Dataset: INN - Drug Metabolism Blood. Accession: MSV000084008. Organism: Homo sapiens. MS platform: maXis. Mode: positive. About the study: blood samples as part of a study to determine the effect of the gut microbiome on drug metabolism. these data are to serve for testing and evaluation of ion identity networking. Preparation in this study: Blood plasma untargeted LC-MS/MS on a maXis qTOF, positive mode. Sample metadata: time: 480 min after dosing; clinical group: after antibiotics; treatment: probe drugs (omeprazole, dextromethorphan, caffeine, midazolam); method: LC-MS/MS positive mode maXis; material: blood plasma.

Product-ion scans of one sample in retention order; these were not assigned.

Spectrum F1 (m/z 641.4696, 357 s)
206.892/4.9;282.282/5.6;306.818/5.8;309.079/6.4;311.290/6.2;325.217/6.2;
341.323/5.6;361.167/5.9;361.232/66.6;364.726/5.6;432.239/5.2;507.339/4.9;
620.440/5.6;638.456/7.8;639.313/5.4;639.405/10.4;639.469/14.6;641.474/100.0

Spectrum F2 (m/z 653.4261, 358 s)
140.983/8.8;170.999/9.3;201.019/9.7;255.049/9.9;371.175/12.3;373.190/21.8;
375.179/14.3;377.189/9.9;382.821/11.9;389.180/16.3;391.200/100.0;392.204/31.5;
393.200/31.7;394.192/19.8;395.195/9.9;621.431/11.0;651.458/15.6;653.422/30.0

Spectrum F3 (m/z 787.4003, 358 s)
184.072/48.7;327.829/4.6;337.241/7.4;339.247/12.2;340.244/4.6;343.099/4.3;
381.316/4.2;448.747/6.1;617.479/19.5;618.477/6.3;619.429/8.0;619.493/100.0;
620.492/52.5;621.500/13.7;731.624/4.2;759.172/4.9;783.413/4.9;784.212/7.0

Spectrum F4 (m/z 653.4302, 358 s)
216.916/8.6;232.038/9.3;245.223/10.0;281.251/27.2;300.263/9.1;371.165/9.8;
381.171/12.4;389.185/9.3;391.198/100.0;392.204/19.3;393.195/50.8;394.188/14.1;
553.234/9.1;603.447/9.5;618.441/11.2;619.442/15.3;650.411/10.0;653.439/49.2

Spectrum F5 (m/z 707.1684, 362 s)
297.089/2.1;299.054/4.8;300.066/2.7;355.077/2.8;356.066/3.9;357.076/3.2;
361.033/3.2;372.110/2.3;373.099/5.7;374.107/2.3;395.172/2.6;430.086/3.2;
436.158/2.1;445.125/2.1;447.125/6.9;643.431/4.1;705.474/2.7;707.171/100.0

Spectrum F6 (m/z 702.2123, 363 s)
223.066/47.4;266.996/31.3;285.009/22.1;297.082/48.9;299.064/23.6;341.017/22.4;
355.071/90.8;356.072/23.9;359.015/25.3;361.025/18.4;361.226/22.7;371.098/100.0;
372.100/32.2;429.091/27.9;430.099/19.3;445.120/36.2;559.512/24.1;663.452/49.1

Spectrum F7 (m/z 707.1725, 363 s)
223.073/8.7;267.009/6.2;281.049/7.3;291.850/5.7;326.791/5.9;356.075/5.5;
357.067/6.0;365.835/5.3;371.096/5.9;372.115/8.5;373.113/5.7;374.100/5.9;
431.070/6.6;456.905/5.7;663.451/5.0;703.573/7.4;705.422/7.1;707.172/100.0

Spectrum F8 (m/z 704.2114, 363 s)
167.052/17.3;187.994/20.3;225.065/23.2;284.050/15.2;285.006/31.6;298.090/24.9;
341.021/29.1;355.070/100.0;358.035/15.2;361.020/21.9;371.097/67.9;372.099/30.0;
445.065/15.2;445.133/49.4;619.490/15.6;648.408/14.8;663.427/26.6;667.515/14.3

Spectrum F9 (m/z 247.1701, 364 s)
80.948/4.0;124.085/100.0;125.098/5.7;133.099/4.3;148.088/15.1;165.114/3.5;
189.110/12.9;206.145/8.4

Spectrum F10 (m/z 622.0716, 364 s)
191.958/4.4;227.924/6.3;247.927/5.8;248.915/4.9;269.931/4.3;289.944/6.4;
331.958/5.0;339.250/19.0;340.253/4.5;455.990/4.8;475.989/11.2;477.990/9.5;
540.008/26.1;541.011/6.5;558.011/11.6;619.427/4.9;619.492/100.0;620.497/37.9

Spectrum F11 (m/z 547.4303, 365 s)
111.113/62.9;125.127/70.4;169.161/72.2;184.887/59.3;267.100/59.3;321.229/53.7;
323.089/68.5;345.348/92.6;352.894/57.4;374.728/59.3;405.292/55.6;406.308/55.6;
415.731/88.9;433.295/53.7;545.356/72.2;545.415/100.0;545.481/85.2;547.434/88.9

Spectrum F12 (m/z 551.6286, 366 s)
151.112/89.4;187.032/76.6;233.236/68.1;245.190/61.7;271.285/76.6;298.270/72.3;
298.349/70.2;375.836/61.7;383.024/76.6;406.300/87.3;489.473/100.0;490.471/91.5;
515.446/66.0;515.492/78.7;531.438/91.5;549.256/70.2;549.354/78.7;549.382/85.1

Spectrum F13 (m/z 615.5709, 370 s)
139.141/17.0;277.307/18.0;291.220/18.0;337.182/26.8;337.225/22.2;339.251/100.0;
341.202/16.5;342.776/17.0;359.211/16.5;402.721/16.5;441.285/17.0;473.294/24.7;
519.969/17.5;535.431/16.0;554.370/23.7;557.466/18.5;559.510/17.0;560.523/17.0

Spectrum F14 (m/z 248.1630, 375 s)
80.947/17.4;83.059/3.7;119.965/3.7;124.086/100.0;148.087/9.9;149.082/6.2;
165.112/5.0;177.054/5.8;205.928/3.8;206.139/10.2

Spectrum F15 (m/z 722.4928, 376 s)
107.967/3.9;147.003/4.5;257.056/4.1;303.267/3.7;313.079/3.7;439.208/5.3;
551.337/4.4;552.348/4.3;556.992/3.7;607.390/6.6;656.968/3.9;663.460/14.7;
664.454/9.0;669.328/3.8;685.430/100.0;686.443/26.8;687.454/4.4;720.539/4.6

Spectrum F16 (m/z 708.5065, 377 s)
80.945/20.3;216.918/12.5;218.836/12.5;226.959/16.3;254.825/17.3;299.176/15.9;
373.239/22.0;387.982/14.6;401.127/14.2;462.088/11.5;495.265/46.8;531.995/11.5;
547.342/11.9;551.329/41.4;663.452/100.0;664.468/27.5;670.514/19.7;675.408/14.9

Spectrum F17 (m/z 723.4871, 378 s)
495.264/7.5;551.333/7.9;607.388/6.3;663.452/11.0;664.458/5.3;665.456/3.0;
685.435/100.0;686.439/30.6;687.454/5.4

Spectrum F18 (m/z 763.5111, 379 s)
98.076/6.1;100.110/6.5;101.070/100.0;103.058/8.7;103.082/7.2;206.896/6.8;
233.148/6.5;254.827/7.6;304.796/8.1;323.099/8.3;337.856/6.3;358.062/7.6;
426.744/7.0;451.004/8.1;532.997/8.3;593.409/6.5;601.477/12.2;707.453/8.1

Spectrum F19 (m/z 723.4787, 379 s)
495.265/8.4;496.277/3.1;551.324/6.9;607.393/5.1;608.399/5.6;663.460/12.6;
664.458/7.4;685.436/100.0;686.441/32.2

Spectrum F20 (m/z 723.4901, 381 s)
551.318/5.2;552.341/4.1;607.395/11.1;663.454/13.1;664.465/5.0;685.436/100.0;
686.441/29.0;687.436/4.7

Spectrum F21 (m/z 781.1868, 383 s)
115.071/2.7;116.107/2.9;207.039/2.9;224.063/2.9;264.171/3.0;268.000/5.3;
281.046/3.0;355.068/8.6;357.070/8.8;358.064/5.2;371.102/7.8;372.098/6.9;
373.099/9.1;376.099/2.8;551.328/3.3;592.379/3.4;663.432/3.0;781.189/100.0

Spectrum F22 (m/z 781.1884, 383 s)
124.084/2.7;223.059/3.5;224.069/3.1;285.009/3.0;297.091/2.9;299.068/3.6;
300.061/3.6;355.070/10.6;356.070/4.1;361.025/3.0;371.103/13.5;372.092/3.2;
373.092/8.9;445.121/5.5;446.121/6.4;447.117/5.0;503.098/3.1;781.187/100.0

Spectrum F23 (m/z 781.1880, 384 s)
158.981/2.7;221.084/3.4;224.063/8.4;225.041/3.7;298.080/4.0;299.079/4.7;
300.056/3.0;355.070/12.9;356.071/6.3;357.062/4.2;371.102/10.7;372.105/5.8;
373.099/7.6;374.104/4.7;433.103/3.5;445.116/3.5;447.129/3.7;781.189/100.0

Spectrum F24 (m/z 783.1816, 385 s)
116.108/3.7;124.087/10.7;156.998/5.2;194.160/5.6;237.105/4.7;372.086/3.8;
373.100/4.5;400.729/4.1;412.866/4.5;440.998/4.0;447.088/4.5;487.198/4.0;
596.811/4.6;616.452/5.1;774.116/4.0;781.123/8.3;781.192/100.0;783.187/53.8

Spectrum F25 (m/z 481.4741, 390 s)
80.949/100.0;82.946/23.7;140.905/14.8;159.029/13.8;184.887/24.3;198.861/31.2;
200.167/16.4;206.894/20.7;225.234/19.7;241.107/14.1;243.243/27.0;281.290/30.6;
282.278/42.8;288.832/13.8;299.305/33.9;353.263/13.8;479.320/17.4;481.475/92.4

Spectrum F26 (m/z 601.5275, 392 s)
80.940/10.4;182.947/12.9;191.905/11.0;215.930/9.4;216.918/11.0;226.951/17.2;
257.083/10.4;260.933/11.0;269.824/12.0;284.819/9.7;322.833/11.3;332.840/12.3;
459.347/17.2;473.165/9.7;508.002/11.7;569.458/10.0;576.020/15.9;601.527/100.0

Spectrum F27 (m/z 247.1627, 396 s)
80.952/5.9;107.968/4.0;124.086/100.0;125.089/15.3;148.082/4.2;165.088/3.6;
165.110/3.7;189.117/6.1;206.140/7.5

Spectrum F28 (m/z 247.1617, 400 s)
80.947/9.5;107.966/3.4;124.086/100.0;125.085/10.3;128.961/3.4;135.085/6.2;
158.982/3.4;163.117/6.7;165.113/5.8;189.084/4.1;206.145/3.8;219.934/4.4;
243.976/3.9;247.163/32.2

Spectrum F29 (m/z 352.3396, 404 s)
75.026/7.9;87.061/8.7;90.975/6.7;91.056/6.5;93.037/6.3;97.099/8.9;
99.062/12.2;109.100/8.9;111.115/10.5;119.093/8.5;145.105/19.1;171.154/6.5;
189.169/6.7;203.180/8.7;259.251/10.1;329.322/100.0;330.333/13.2;352.341/54.8

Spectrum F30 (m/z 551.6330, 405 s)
123.039/8.0;123.053/11.5;154.957/10.2;169.122/11.3;170.987/7.2;216.811/8.6;
226.950/11.0;248.984/7.2;268.246/13.4;271.152/8.6;311.330/11.0;316.089/10.5;
321.152/8.3;402.745/9.1;427.089/11.3;436.791/7.8;495.332/7.5;551.634/100.0

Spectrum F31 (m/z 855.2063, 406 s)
256.824/7.2;300.065/15.7;355.073/16.4;356.073/40.3;359.075/12.4;361.026/8.0;
371.103/18.3;372.102/20.1;373.096/12.1;374.088/9.0;375.096/10.3;429.087/10.5;
446.105/12.8;447.115/11.0;505.107/12.3;818.201/8.0;853.265/9.7;855.203/100.0

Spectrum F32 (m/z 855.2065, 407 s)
196.868/6.6;223.064/7.4;299.060/16.9;355.068/26.9;357.064/9.0;359.024/6.1;
371.098/7.7;372.101/10.4;373.103/17.2;374.102/7.4;429.083/9.6;431.084/9.4;
445.122/16.6;446.124/10.9;519.138/5.7;520.131/6.0;817.214/6.9;855.212/100.0

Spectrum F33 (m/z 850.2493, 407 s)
266.997/17.9;281.049/26.7;282.055/15.2;285.009/15.0;298.079/15.5;341.017/15.2;
355.066/52.8;356.070/29.3;357.070/17.0;359.029/19.4;371.107/100.0;372.101/57.8;
373.096/17.3;429.081/33.1;445.115/20.5;446.125/35.5;447.119/25.2;503.102/24.0

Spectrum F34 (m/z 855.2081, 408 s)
173.150/7.5;299.076/5.5;355.068/17.3;356.068/11.9;357.067/9.4;360.025/7.4;
362.930/4.8;371.105/15.1;372.103/6.3;373.095/21.3;374.105/6.2;431.094/9.4;
445.126/6.3;446.121/7.6;557.450/5.1;559.537/7.9;829.952/5.0;855.208/100.0

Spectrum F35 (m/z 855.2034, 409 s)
132.992/12.8;206.903/13.1;223.056/11.2;254.822/12.1;266.996/13.1;283.043/11.5;
285.011/11.2;354.991/14.1;355.066/25.2;360.027/17.9;371.099/17.6;373.132/12.8;
407.166/11.2;432.081/12.8;492.131/13.4;511.396/14.1;685.431/11.5;855.206/100.0

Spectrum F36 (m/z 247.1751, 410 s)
80.946/19.6;82.944/8.8;107.966/6.6;124.085/100.0;125.086/3.6;125.098/6.2;
126.090/6.6;128.961/3.8;148.095/6.8;181.979/3.6;194.870/6.0

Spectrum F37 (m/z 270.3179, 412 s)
190.000/7.2;270.315/100.0

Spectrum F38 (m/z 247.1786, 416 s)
80.947/15.3;103.091/6.9;107.966/4.1;120.950/4.9;124.085/100.0;125.090/4.6;
131.937/5.1;133.984/3.1;148.093/5.3;165.112/15.8;193.118/3.3;206.148/6.4;
231.143/6.1

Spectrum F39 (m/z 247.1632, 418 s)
90.977/3.7;93.939/3.7;124.086/100.0;125.090/12.8;148.085/3.1;189.118/3.1;
191.028/3.0;205.128/3.6;206.140/10.2;209.943/4.0

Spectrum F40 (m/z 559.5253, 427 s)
82.941/46.4;132.989/58.0;148.939/63.8;202.853/65.2;206.893/55.1;208.019/52.2;
208.898/53.6;216.917/100.0;254.824/47.8;270.865/47.8;275.919/55.1;276.877/47.8;
333.812/53.6;342.774/60.9;352.897/59.4;419.314/50.7;470.115/56.5;500.788/52.2

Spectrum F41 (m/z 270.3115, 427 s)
129.983/46.8;134.999/50.0;157.972/46.8;186.222/100.0

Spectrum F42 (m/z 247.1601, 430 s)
80.949/3.5;124.085/100.0;148.085/15.5;178.060/6.4;180.875/3.2;188.909/4.7;
189.117/6.8;206.104/3.5;206.140/3.2

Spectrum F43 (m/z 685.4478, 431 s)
140.070/64.0;206.906/78.0;232.903/76.0;256.820/64.0;285.204/86.0;295.115/84.0;
338.796/64.0;343.214/64.0;348.117/100.0;352.894/68.0;358.342/76.0;359.200/70.0;
375.229/68.0;389.028/64.0;437.931/96.0;621.008/66.0;639.005/66.0;683.477/76.0

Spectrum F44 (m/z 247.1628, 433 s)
80.947/5.2;124.086/100.0;125.088/21.5;131.934/4.8;148.084/5.6;153.968/3.5;
165.113/7.3;166.118/4.6;189.113/15.0;206.141/5.0;207.144/3.5;247.166/19.4

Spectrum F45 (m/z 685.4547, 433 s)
90.976/81.4;178.878/81.4;226.901/86.1;226.952/74.4;280.832/100.0;294.047/81.4;
311.003/81.4;346.868/88.4;349.103/83.7;356.839/65.1;390.710/86.1;495.047/69.8;
512.708/76.8;571.949/79.1;608.410/67.5;614.051/76.8;627.563/97.7;683.428/86.1

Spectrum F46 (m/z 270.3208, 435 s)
141.102/77.8;230.029/100.0;232.129/75.0;267.729/80.5

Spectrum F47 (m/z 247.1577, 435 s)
80.949/5.9;124.085/100.0;125.088/14.4;128.967/5.5;178.049/3.4;205.149/5.5;
206.142/4.6;206.164/4.1;207.139/4.2

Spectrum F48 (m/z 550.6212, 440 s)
82.945/13.1;90.972/3.0;142.936/3.7;196.864/4.0;216.921/10.2;219.034/3.8;
220.865/3.8;226.962/3.1;243.878/4.4;255.928/3.0;278.902/5.3;283.257/4.2;
296.335/2.9;299.352/7.2;304.962/3.5;336.011/4.3;492.945/2.9;550.627/100.0

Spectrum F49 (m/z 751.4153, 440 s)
90.978/9.0;148.983/8.5;175.109/9.0;204.074/9.2;216.917/8.8;317.046/9.8;
331.143/8.8;367.958/7.2;385.088/9.2;397.166/7.2;490.843/8.8;507.194/7.2;
695.403/7.4;709.375/100.0;710.385/41.6;711.380/32.2;712.369/12.0;712.412/10.3

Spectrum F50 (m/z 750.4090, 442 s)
206.896/8.2;270.779/11.1;272.934/8.2;274.874/8.6;304.833/8.6;304.885/8.2;
315.966/7.5;426.728/9.1;450.868/8.8;498.778/8.6;585.067/7.9;598.176/8.6;
653.305/7.5;709.382/100.0;710.385/46.0;710.788/9.5;711.385/59.9;712.379/15.0

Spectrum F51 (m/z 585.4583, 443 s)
175.951/41.1;180.897/47.9;190.906/42.5;198.864/43.8;213.011/53.4;216.923/100.0;
240.841/46.6;296.994/43.8;303.691/49.3;340.929/46.6;342.021/39.7;347.074/47.9;
466.941/46.6;467.746/46.6;520.924/42.5;540.837/46.6;560.013/45.2;583.326/50.7

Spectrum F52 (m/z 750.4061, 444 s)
226.947/12.4;294.928/8.2;314.955/8.4;342.778/8.6;387.221/8.8;452.181/10.9;
523.808/8.4;619.434/7.7;649.500/7.9;654.314/8.2;693.344/27.2;694.346/11.8;
695.357/7.7;709.383/100.0;710.385/45.9;711.385/52.6;712.383/32.8;714.823/7.7

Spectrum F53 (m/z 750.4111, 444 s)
150.026/9.8;191.029/10.9;219.089/10.6;251.088/8.5;310.831/8.8;335.069/11.4;
363.877/8.3;380.925/10.3;405.196/8.5;471.776/9.8;665.700/9.3;682.712/8.3;
693.352/60.0;695.348/28.4;709.377/100.0;710.377/49.4;711.383/68.5;712.384/30.5

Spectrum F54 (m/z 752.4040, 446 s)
206.891/12.2;208.894/10.9;216.919/14.2;218.918/22.3;226.948/13.5;274.875/13.7;
333.161/10.9;410.861/14.2;546.822/13.7;548.839/13.7;621.812/12.7;631.410/12.2;
691.424/11.1;693.348/24.4;709.383/100.0;710.378/57.8;711.383/83.4;712.377/23.8

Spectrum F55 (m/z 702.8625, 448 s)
90.975/28.9;130.955/9.4;140.067/10.0;158.963/49.5;184.893/11.5;200.963/13.1;
226.876/14.0;226.951/84.5;362.932/54.1;430.917/100.0;432.911/10.0;498.892/18.5;
566.884/18.5;634.878/10.9;635.862/9.7;644.016/14.3;646.298/9.7;699.357/10.6

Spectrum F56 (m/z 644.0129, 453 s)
173.986/8.2;184.882/8.0;214.868/14.0;227.100/6.7;284.840/4.3;304.910/5.8;
317.912/6.5;383.810/3.9;422.783/9.4;461.820/5.5;528.723/4.6;536.229/6.7;
542.648/7.5;576.823/3.9;592.647/5.3;600.512/7.5;603.646/4.8;644.006/100.0

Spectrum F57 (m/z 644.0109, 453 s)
184.860/6.9;204.938/7.6;222.008/5.1;228.801/4.2;232.930/7.6;267.772/10.9;
281.884/4.9;289.837/4.9;348.789/6.4;402.993/6.2;448.241/9.6;455.771/10.2;
542.729/5.1;575.653/11.1;603.193/5.3;615.726/4.9;639.875/9.1;644.007/100.0

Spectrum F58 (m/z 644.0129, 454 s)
97.966/6.7;186.088/8.7;186.914/7.5;222.898/7.2;307.765/6.3;315.875/6.0;
384.848/6.7;414.802/5.5;418.705/8.9;428.349/8.4;484.186/10.6;515.287/7.0;
561.163/7.2;561.523/9.4;612.803/5.8;615.179/5.8;620.611/6.3;644.008/100.0
